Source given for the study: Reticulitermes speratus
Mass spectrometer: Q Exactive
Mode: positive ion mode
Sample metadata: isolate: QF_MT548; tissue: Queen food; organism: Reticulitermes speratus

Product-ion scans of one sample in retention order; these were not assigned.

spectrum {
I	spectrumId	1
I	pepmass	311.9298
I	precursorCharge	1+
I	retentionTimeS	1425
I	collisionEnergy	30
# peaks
mz 58.0802 int 448
mz 91.0549 int 559
mz 149.0238 int 727
mz 175.0314 int 532
mz 183.1022 int 724
mz 194.1926 int 593
mz 221.7682 int 513
mz 248.9013 int 864
mz 251.0471 int 1000
mz 266.9110 int 733
}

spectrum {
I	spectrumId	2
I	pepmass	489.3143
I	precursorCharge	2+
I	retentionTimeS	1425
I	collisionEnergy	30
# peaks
mz 70.3861 int 105
mz 71.3013 int 103
mz 72.5656 int 94
mz 87.0450 int 131
mz 89.0607 int 1000
mz 91.5893 int 148
mz 91.5953 int 307
mz 106.0493 int 105
mz 116.6880 int 92
mz 122.9250 int 173
mz 133.0862 int 727
mz 164.4800 int 106
mz 172.6588 int 108
mz 177.1118 int 209
mz 327.2030 int 117
mz 951.8553 int 139
}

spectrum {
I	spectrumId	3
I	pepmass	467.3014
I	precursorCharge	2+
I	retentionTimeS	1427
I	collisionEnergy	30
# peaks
mz 68.5988 int 50
mz 80.0552 int 83
mz 87.0451 int 93
mz 89.0605 int 1000
mz 91.5902 int 115
mz 91.5959 int 146
mz 102.0682 int 98
mz 122.9240 int 58
mz 124.0817 int 143
mz 125.1960 int 55
mz 133.0863 int 663
mz 153.2948 int 60
mz 155.0993 int 75
mz 177.1126 int 240
mz 210.3509 int 57
mz 221.1388 int 88
mz 255.8962 int 59
mz 267.6450 int 57
mz 288.0217 int 58
mz 429.7940 int 71
mz 612.2446 int 74
mz 709.8661 int 74
}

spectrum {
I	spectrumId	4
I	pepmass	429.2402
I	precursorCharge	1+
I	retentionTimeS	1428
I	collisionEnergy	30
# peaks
mz 64.9509 int 727
mz 103.1270 int 710
mz 110.8748 int 782
mz 198.9373 int 867
mz 237.0743 int 840
mz 237.9625 int 963
mz 338.9851 int 821
mz 359.0290 int 1000
}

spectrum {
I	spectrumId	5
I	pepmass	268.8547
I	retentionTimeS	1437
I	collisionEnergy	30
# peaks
mz 51.9592 int 190
mz 58.0155 int 191
mz 122.9250 int 1000
mz 125.0967 int 335
mz 167.0552 int 434
mz 251.1995 int 247
}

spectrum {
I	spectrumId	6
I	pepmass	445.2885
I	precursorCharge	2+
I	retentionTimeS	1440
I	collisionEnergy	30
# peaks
mz 73.0291 int 77
mz 73.0651 int 78
mz 80.0555 int 138
mz 89.0604 int 1000
mz 89.4438 int 68
mz 91.5912 int 278
mz 102.0682 int 164
mz 103.8518 int 70
mz 111.6861 int 76
mz 114.9443 int 76
mz 122.9255 int 83
mz 133.0865 int 690
mz 159.9119 int 89
mz 177.1125 int 250
mz 189.5968 int 82
mz 203.1279 int 102
mz 265.1649 int 135
mz 271.0100 int 69
mz 359.0300 int 96
mz 378.6999 int 78
mz 591.3330 int 83
mz 643.4600 int 90
}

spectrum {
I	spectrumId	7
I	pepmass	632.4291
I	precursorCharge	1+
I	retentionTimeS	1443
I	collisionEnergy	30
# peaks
mz 69.0498 int 448
mz 73.9569 int 373
mz 88.9283 int 424
mz 116.1278 int 443
mz 122.9395 int 384
mz 125.9094 int 399
mz 143.9104 int 455
mz 159.1175 int 566
mz 234.1461 int 502
mz 306.8606 int 479
mz 353.3763 int 468
mz 381.3518 int 1000
mz 399.3610 int 734
mz 474.1470 int 419
}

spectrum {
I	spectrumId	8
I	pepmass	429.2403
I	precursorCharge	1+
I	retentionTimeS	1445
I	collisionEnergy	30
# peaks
mz 66.9428 int 904
mz 110.9293 int 838
mz 201.2238 int 885
mz 375.1799 int 1000
}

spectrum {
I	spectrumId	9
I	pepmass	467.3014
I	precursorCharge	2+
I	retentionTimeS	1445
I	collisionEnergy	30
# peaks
mz 73.0292 int 69
mz 73.0656 int 71
mz 80.0554 int 71
mz 87.0447 int 121
mz 89.0605 int 1000
mz 91.5907 int 204
mz 102.0681 int 111
mz 124.0806 int 113
mz 133.0863 int 741
mz 148.3631 int 57
mz 149.1174 int 136
mz 150.2889 int 54
mz 155.0991 int 103
mz 157.4388 int 53
mz 177.1120 int 281
mz 202.1498 int 55
mz 206.3405 int 65
mz 221.1385 int 95
mz 414.4686 int 75
mz 462.5647 int 60
mz 501.5459 int 59
mz 799.3213 int 77
}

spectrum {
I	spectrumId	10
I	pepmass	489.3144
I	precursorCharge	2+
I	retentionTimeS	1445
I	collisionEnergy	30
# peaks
mz 70.8420 int 65
mz 80.0552 int 115
mz 87.0444 int 160
mz 89.0605 int 1000
mz 91.5927 int 368
mz 102.0680 int 208
mz 105.3212 int 80
mz 111.2278 int 83
mz 131.1850 int 82
mz 133.0865 int 912
mz 149.1178 int 85
mz 177.1124 int 383
mz 247.0961 int 84
mz 335.4654 int 85
}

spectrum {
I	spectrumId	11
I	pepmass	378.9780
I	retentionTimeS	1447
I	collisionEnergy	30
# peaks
mz 89.0604 int 1000
mz 107.1085 int 460
mz 133.0864 int 648
mz 146.9201 int 438
mz 157.1860 int 448
mz 180.8863 int 454
mz 251.0460 int 831
mz 278.9243 int 553
mz 296.9354 int 626
}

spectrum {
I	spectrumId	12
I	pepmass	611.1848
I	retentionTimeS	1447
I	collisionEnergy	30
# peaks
mz 73.0475 int 353
mz 91.0581 int 1000
mz 149.0450 int 157
mz 167.0561 int 402
mz 192.0865 int 109
mz 239.0954 int 692
mz 240.0963 int 296
mz 260.2777 int 129
mz 285.0102 int 640
mz 286.0097 int 418
mz 287.0094 int 143
mz 299.0615 int 460
mz 300.0640 int 283
mz 345.0663 int 120
mz 355.0700 int 884
mz 356.0724 int 503
mz 357.0682 int 374
mz 395.3662 int 116
mz 401.2214 int 118
mz 418.9936 int 193
mz 420.9937 int 130
mz 580.0544 int 142
}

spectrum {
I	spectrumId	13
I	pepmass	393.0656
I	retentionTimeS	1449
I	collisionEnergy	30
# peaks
mz 57.0708 int 157
mz 71.0863 int 151
mz 72.0895 int 42
mz 149.0237 int 1000
mz 150.0271 int 639
mz 151.0290 int 89
mz 167.0345 int 102
mz 168.0373 int 44
mz 209.0819 int 48
}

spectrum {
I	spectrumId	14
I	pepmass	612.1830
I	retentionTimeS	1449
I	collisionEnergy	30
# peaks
mz 68.9819 int 224
mz 73.0477 int 429
mz 91.0582 int 1000
mz 149.0446 int 258
mz 150.8683 int 196
mz 167.0562 int 367
mz 239.0957 int 784
mz 240.0951 int 367
mz 241.0939 int 240
mz 281.7957 int 232
mz 285.0114 int 578
mz 287.0074 int 301
mz 299.0620 int 664
mz 300.0604 int 329
mz 300.6841 int 224
mz 301.0602 int 295
mz 331.9334 int 258
mz 355.0710 int 815
mz 356.0725 int 699
mz 357.0678 int 690
mz 358.0710 int 526
}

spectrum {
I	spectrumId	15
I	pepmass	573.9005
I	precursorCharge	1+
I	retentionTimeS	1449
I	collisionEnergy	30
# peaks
mz 50.0149 int 579
mz 176.9446 int 793
mz 331.3457 int 1000
mz 382.3528 int 876
}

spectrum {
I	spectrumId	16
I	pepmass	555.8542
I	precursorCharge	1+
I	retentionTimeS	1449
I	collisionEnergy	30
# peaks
mz 61.0552 int 710
mz 140.8723 int 863
mz 271.9679 int 881
mz 373.1298 int 1000
}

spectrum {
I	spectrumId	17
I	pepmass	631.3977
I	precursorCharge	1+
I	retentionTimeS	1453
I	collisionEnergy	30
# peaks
mz 54.2464 int 145
mz 55.3541 int 150
mz 57.4289 int 151
mz 74.4294 int 195
mz 78.5282 int 167
mz 88.3500 int 151
mz 91.5938 int 1000
mz 95.6383 int 177
mz 142.9950 int 174
mz 403.3430 int 202
}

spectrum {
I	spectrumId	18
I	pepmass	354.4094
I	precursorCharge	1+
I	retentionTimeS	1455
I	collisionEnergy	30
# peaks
mz 57.0707 int 8
mz 91.5943 int 17
mz 354.4095 int 1000
}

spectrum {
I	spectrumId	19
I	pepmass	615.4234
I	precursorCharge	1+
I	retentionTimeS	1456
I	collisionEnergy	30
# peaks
mz 83.0673 int 139
mz 230.2604 int 177
mz 316.7729 int 179
mz 450.0341 int 207
mz 615.4274 int 1000
}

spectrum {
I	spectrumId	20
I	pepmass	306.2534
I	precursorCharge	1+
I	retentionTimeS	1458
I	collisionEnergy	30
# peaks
mz 69.0707 int 383
mz 70.0741 int 165
mz 111.1175 int 1000
mz 112.1208 int 839
mz 113.1241 int 83
mz 200.1729 int 81
}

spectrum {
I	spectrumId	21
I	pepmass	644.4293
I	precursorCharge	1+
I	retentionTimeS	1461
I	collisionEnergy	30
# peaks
mz 57.0709 int 488
mz 69.0708 int 386
mz 85.0293 int 494
mz 85.1017 int 588
mz 95.0859 int 391
mz 111.1173 int 365
mz 115.0684 int 346
mz 145.1024 int 421
mz 157.1011 int 426
mz 185.1331 int 469
mz 253.1944 int 452
mz 288.9757 int 416
mz 393.3514 int 1000
mz 394.3551 int 520
mz 411.3606 int 799
mz 520.6976 int 433
mz 634.1651 int 381
}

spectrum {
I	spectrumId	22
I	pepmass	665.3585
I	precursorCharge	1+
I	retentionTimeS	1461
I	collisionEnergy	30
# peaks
mz 82.0521 int 430
mz 84.9964 int 543
mz 99.0633 int 464
mz 146.9251 int 492
mz 150.8690 int 455
mz 429.7087 int 506
mz 665.3633 int 1000
}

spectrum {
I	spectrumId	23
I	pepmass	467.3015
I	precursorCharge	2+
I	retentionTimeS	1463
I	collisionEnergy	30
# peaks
mz 70.3808 int 64
mz 73.0292 int 74
mz 80.0553 int 93
mz 85.4943 int 54
mz 87.0448 int 79
mz 89.0606 int 1000
mz 91.5898 int 72
mz 91.5946 int 105
mz 95.0060 int 59
mz 102.0683 int 61
mz 107.0712 int 72
mz 107.8398 int 54
mz 133.0862 int 789
mz 149.1182 int 83
mz 155.0999 int 86
mz 177.1125 int 342
mz 199.1254 int 70
mz 221.1378 int 65
mz 223.4028 int 57
mz 259.6490 int 66
mz 283.1730 int 65
mz 343.2729 int 60
}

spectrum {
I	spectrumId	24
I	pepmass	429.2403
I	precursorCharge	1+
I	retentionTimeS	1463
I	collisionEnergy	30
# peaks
mz 65.9604 int 815
mz 72.8763 int 807
mz 75.0847 int 1000
mz 75.9695 int 855
mz 101.0966 int 843
mz 103.8798 int 916
mz 148.1128 int 925
mz 177.1819 int 1000
}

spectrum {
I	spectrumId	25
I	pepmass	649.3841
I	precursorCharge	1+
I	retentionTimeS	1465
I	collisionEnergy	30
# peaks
mz 69.9584 int 111
mz 86.9533 int 85
mz 201.2489 int 104
mz 216.7506 int 95
mz 328.8996 int 112
mz 421.3853 int 120
mz 460.1045 int 109
mz 473.9178 int 125
mz 610.3114 int 123
mz 613.4106 int 1000
mz 614.4089 int 423
mz 649.3876 int 666
}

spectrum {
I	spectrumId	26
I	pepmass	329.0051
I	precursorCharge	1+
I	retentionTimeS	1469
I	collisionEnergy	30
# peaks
mz 98.9848 int 1000
mz 159.0424 int 74
mz 174.9929 int 92
mz 176.9904 int 63
mz 264.8729 int 43
}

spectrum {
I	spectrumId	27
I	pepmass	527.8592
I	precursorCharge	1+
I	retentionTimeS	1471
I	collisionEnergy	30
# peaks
mz 52.0021 int 836
mz 63.0764 int 894
mz 73.9679 int 658
mz 113.9174 int 750
mz 207.8554 int 906
mz 348.9769 int 956
mz 382.2686 int 1000
}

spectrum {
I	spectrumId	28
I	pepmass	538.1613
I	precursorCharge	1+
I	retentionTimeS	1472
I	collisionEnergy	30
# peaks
mz 63.9748 int 75
mz 91.0262 int 78
mz 91.0578 int 114
mz 96.0832 int 104
mz 102.0452 int 92
mz 103.9617 int 98
mz 138.9976 int 87
mz 149.0451 int 127
mz 167.0558 int 533
mz 168.0569 int 137
mz 168.9075 int 89
mz 169.0533 int 102
mz 223.0627 int 222
mz 248.1908 int 93
mz 299.0615 int 1000
mz 300.0623 int 745
mz 301.0594 int 726
mz 345.9767 int 141
mz 346.9717 int 208
mz 359.0317 int 115
mz 417.0389 int 111
}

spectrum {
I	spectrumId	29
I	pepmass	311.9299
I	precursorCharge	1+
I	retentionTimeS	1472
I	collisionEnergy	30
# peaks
mz 90.9769 int 365
mz 91.0547 int 1000
mz 98.9848 int 404
mz 149.0235 int 754
mz 176.0196 int 310
mz 201.2398 int 361
mz 248.9014 int 557
mz 251.0460 int 675
}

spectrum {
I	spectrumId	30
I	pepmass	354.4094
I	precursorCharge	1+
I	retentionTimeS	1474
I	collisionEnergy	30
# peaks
mz 57.0706 int 6
mz 354.4097 int 1000
}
